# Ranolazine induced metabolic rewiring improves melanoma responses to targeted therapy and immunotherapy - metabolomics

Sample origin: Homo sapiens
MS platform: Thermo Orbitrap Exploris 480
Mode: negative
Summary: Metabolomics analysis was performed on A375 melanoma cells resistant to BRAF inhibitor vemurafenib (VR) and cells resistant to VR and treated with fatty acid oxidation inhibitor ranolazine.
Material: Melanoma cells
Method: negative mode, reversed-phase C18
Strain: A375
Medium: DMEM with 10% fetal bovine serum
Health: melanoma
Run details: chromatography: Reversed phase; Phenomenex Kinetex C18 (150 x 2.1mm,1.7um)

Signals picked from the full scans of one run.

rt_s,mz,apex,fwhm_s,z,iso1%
42,305.023,3.0e7,8,1,9
42,387.026,2.9e7,8,1,10
42,551.032,1.3e7,4,1,16
42,633.035,8.9e6,4,1,14
42,715.039,4.9e6,4,1,18
42,181.072,4.3e6,2,-,-
42,567.006,2.4e6,6,1,18
42,485.003,2.4e6,6,1,15
42,403.000,2.3e6,6,1,12
42,797.042,1.3e6,3,1,26
42,470.988,1.3e6,6,1,9
42,731.013,1.3e6,4,-,-
42,634.994,1.2e6,4,1,18
42,388.984,1.1e6,6,1,9
42,687.007,1.1e6,4,1,23
42,227.401,9.8e5,6,-,-
42,783.026,9.5e5,4,1,23
42,157.123,8.9e5,12,-,-
43,127.001,2.1e7,2,1,4
43,142.020,3.8e6,4,1,18
44,112.986,2.0e6,4,-,-
44,806.987,7.1e5,6,-,-
45,509.022,1.9e6,6,1,15
46,141.017,7.7e7,5,1,4
46,99.006,3.4e6,2,1,3
46,263.013,3.1e6,8,1,6
46,427.019,2.9e6,6,-,-
46,413.003,1.4e6,6,-,-
46,821.003,9.7e5,5,1,23
46,212.090,9.0e5,2,-,-
46,591.025,7.3e5,6,1,16
46,345.016,4.2e6,7,-,-
46,574.994,2.5e6,5,1,15
46,331.000,1.7e6,9,1,9
46,739.000,1.3e6,6,-,-
46,560.978,1.2e6,6,-,-
46,642.981,1.1e6,6,1,17
46,495.006,8.6e5,6,1,17
46,724.984,8.4e5,6,-,-
46,248.997,7.2e5,12,-,-
46,656.997,2.0e6,6,1,15
47,181.009,3.1e6,6,-,-
47,492.990,2.0e6,6,-,-
47,113.022,1.1e6,6,-,-
47,614.986,7.2e5,6,-,-
48,99.006,3.4e6,9,-,-
48,410.987,2.2e6,7,1,13
48,478.975,1.0e6,7,1,13
48,532.983,8.1e5,6,1,17
48,396.972,1.0e6,10,-,-
50,328.984,1.7e6,9,1,8
50,450.980,7.5e5,7,-,-
50,246.981,2.1e6,11,1,7
51,232.966,9.3e5,13,1,6
51,166.994,7.4e5,17,-,-
51,286.974,7.9e5,9,-,-
51,368.977,7.3e5,9,-,-
51,83.025,2.3e6,5,-,-
51,314.969,8.1e5,12,1,8
51,141.017,2.5e7,2,-,-
51,84.991,7.3e5,8,-,-
52,181.009,2.3e6,3,-,-
53,204.971,9.7e5,10,1,4
53,127.001,6.1e6,1,-,-
54,142.020,9.4e5,2,-,-
55,127.001,5.7e6,4,-,-
55,157.123,7.2e5,3,-,-
55,141.017,1.7e7,6,-,-
57,116.929,8.0e5,14,-,-
60,83.025,2.3e6,4,-,-
60,127.001,4.9e6,4,-,-
64,83.025,2.2e6,4,-,-
64,127.001,3.9e6,3,-,-
67,127.001,3.2e6,2,-,-
68,83.025,2.2e6,1,-,-
70,83.025,2.4e6,3,-,-
71,116.929,7.1e5,8,-,-
72,141.017,5.9e6,2,-,-
73,83.025,2.0e6,2,-,-
74,83.025,2.1e6,2,-,-
76,127.001,2.1e6,1,-,-
76,127.001,2.1e6,4,-,-
78,141.017,5.0e6,3,-,-
78,83.025,2.1e6,6,-,-
78,127.001,2.1e6,1,-,-
79,116.929,9.2e5,8,-,-
81,141.017,4.4e6,3,-,-
81,127.001,2.0e6,5,-,-
82,83.025,1.9e6,1,-,-
83,141.017,3.1e6,2,-,-
83,83.025,1.8e6,1,-,-
85,83.025,2.0e6,2,-,-
87,141.017,3.1e6,4,-,-
88,116.929,9.6e5,9,-,-
89,83.025,2.0e6,1,-,-
90,83.025,2.0e6,2,-,-
93,141.017,2.7e6,4,-,-
94,83.025,2.1e6,2,-,-
95,141.017,2.4e6,2,-,-
98,83.025,2.1e6,5,-,-
